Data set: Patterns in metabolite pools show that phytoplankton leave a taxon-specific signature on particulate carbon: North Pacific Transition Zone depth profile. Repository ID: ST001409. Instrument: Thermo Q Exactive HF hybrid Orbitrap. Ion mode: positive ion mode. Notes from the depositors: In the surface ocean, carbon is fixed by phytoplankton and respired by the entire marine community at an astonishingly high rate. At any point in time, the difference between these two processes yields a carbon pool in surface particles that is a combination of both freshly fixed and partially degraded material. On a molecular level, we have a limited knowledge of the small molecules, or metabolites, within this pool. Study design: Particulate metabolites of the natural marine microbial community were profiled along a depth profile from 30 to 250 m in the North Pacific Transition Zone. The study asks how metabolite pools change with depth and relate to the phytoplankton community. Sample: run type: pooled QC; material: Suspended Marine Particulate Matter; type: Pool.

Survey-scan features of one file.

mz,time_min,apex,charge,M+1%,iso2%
227.482,13.26,3.8e4,-,-,-
141.001,13.26,3.0e4,-,-,-
114.066,13.28,2.8e4,-,-,-
223.021,13.29,3.3e4,-,-,-
223.097,13.29,3.2e4,-,-,-
123.394,13.29,3.1e4,-,-,-
165.051,13.31,7.6e4,-,-,-
195.088,13.31,3.8e4,-,-,-
142.071,13.31,3.5e4,-,-,-
167.107,13.31,3.1e4,-,-,-
139.098,13.34,6.0e4,-,-,-
117.102,13.34,3.0e4,-,-,-
213.094,13.35,5.4e4,-,-,-
179.093,13.35,3.1e4,-,-,-
228.019,13.35,3.0e4,-,-,-
152.039,13.37,6.0e4,-,-,-
181.082,13.39,6.0e4,-,-,-
277.199,13.39,3.9e4,-,-,-
285.030,13.39,3.9e4,-,-,-
195.122,13.39,3.6e4,-,-,-
333.026,13.39,3.3e4,-,-,-
353.055,13.39,3.0e4,-,-,-
370.234,13.39,2.8e4,-,-,-
170.118,13.40,4.1e4,-,-,-
180.113,13.40,3.6e4,-,-,-
395.008,13.40,2.9e4,-,-,-
543.941,13.42,5.3e4,-,-,-
318.112,13.43,5.6e4,-,-,-
85.040,13.43,3.5e4,-,-,-
140.118,13.43,3.5e4,-,-,-
154.005,13.43,3.3e4,-,-,-
194.059,13.45,9.1e4,-,-,-
158.027,13.45,4.3e4,-,-,-
144.113,13.45,3.9e4,-,-,-
354.978,13.45,3.0e4,-,-,-
328.978,13.46,5.4e4,-,-,-
455.961,13.46,3.3e4,-,-,-
528.353,13.46,2.9e4,-,-,-
165.008,13.48,8.3e4,-,-,-
308.990,13.48,3.8e4,-,-,-
232.119,13.48,3.7e4,-,-,-
284.295,13.48,3.1e4,-,-,-
188.128,13.48,3.0e4,-,-,-
440.996,13.48,2.8e4,-,-,-
105.954,13.49,1.0e5,-,-,-
228.123,13.49,3.0e4,-,-,-
175.098,13.52,3.4e4,-,-,-
181.048,13.55,5.2e4,-,-,-
203.036,13.55,4.1e4,-,-,-
191.093,13.55,3.6e4,-,-,-
74.531,13.55,3.0e4,-,-,-
156.138,13.57,3.3e4,-,-,-
199.006,13.58,8.8e4,-,-,-
454.960,13.58,4.1e4,-,-,-
177.055,13.58,3.1e4,-,-,-
193.063,13.60,6.0e4,-,-,-
503.912,13.60,4.0e4,-,-,-
167.061,13.61,6.4e4,-,-,-
234.077,13.61,3.3e4,-,-,-
140.067,13.63,9.9e4,-,-,-
82.053,13.63,4.2e4,-,-,-
111.039,13.63,4.1e4,-,-,-
274.274,13.63,3.3e4,-,-,-
115.060,13.64,5.6e4,-,-,-
144.052,13.64,3.9e4,-,-,-
143.055,13.66,6.0e4,-,-,-
64.065,13.66,4.5e4,-,-,-
167.007,13.66,4.3e4,-,-,-
384.221,13.66,3.1e4,-,-,-
350.017,13.69,4.1e4,-,-,-
119.084,13.69,3.4e4,-,-,-
273.147,13.69,2.9e4,-,-,-
145.076,13.69,2.9e4,-,-,-
126.041,13.70,1.8e5,-,-,-
155.982,13.70,1.2e5,-,-,-
63.058,13.70,5.5e4,-,-,-
157.097,13.70,3.4e4,-,-,-
228.123,13.70,3.1e4,-,-,-
84.012,13.72,1.1e5,-,-,-
199.180,13.72,4.0e4,-,-,-
150.112,13.72,3.1e4,-,-,-
121.966,13.72,3.0e4,-,-,-
177.113,13.72,2.9e4,-,-,-
147.076,13.73,4.3e4,-,-,-
150.066,13.73,3.1e4,-,-,-
231.983,13.75,1.4e5,-,-,-
238.988,13.75,5.5e4,-,-,-
223.052,13.75,3.1e4,-,-,-
183.035,13.76,5.7e4,-,-,-
650.884,13.76,2.9e4,-,-,-
339.920,13.78,3.3e4,-,-,-
365.207,13.81,5.1e4,-,-,-
115.050,13.81,3.1e4,-,-,-
185.026,13.82,7.2e4,-,-,-
396.037,13.82,4.1e4,-,-,-
156.991,13.82,3.2e4,-,-,-
353.207,13.82,3.1e4,-,-,-
158.015,13.84,7.4e4,-,-,-
208.039,13.84,3.6e4,-,-,-
107.049,13.84,3.2e4,-,-,-
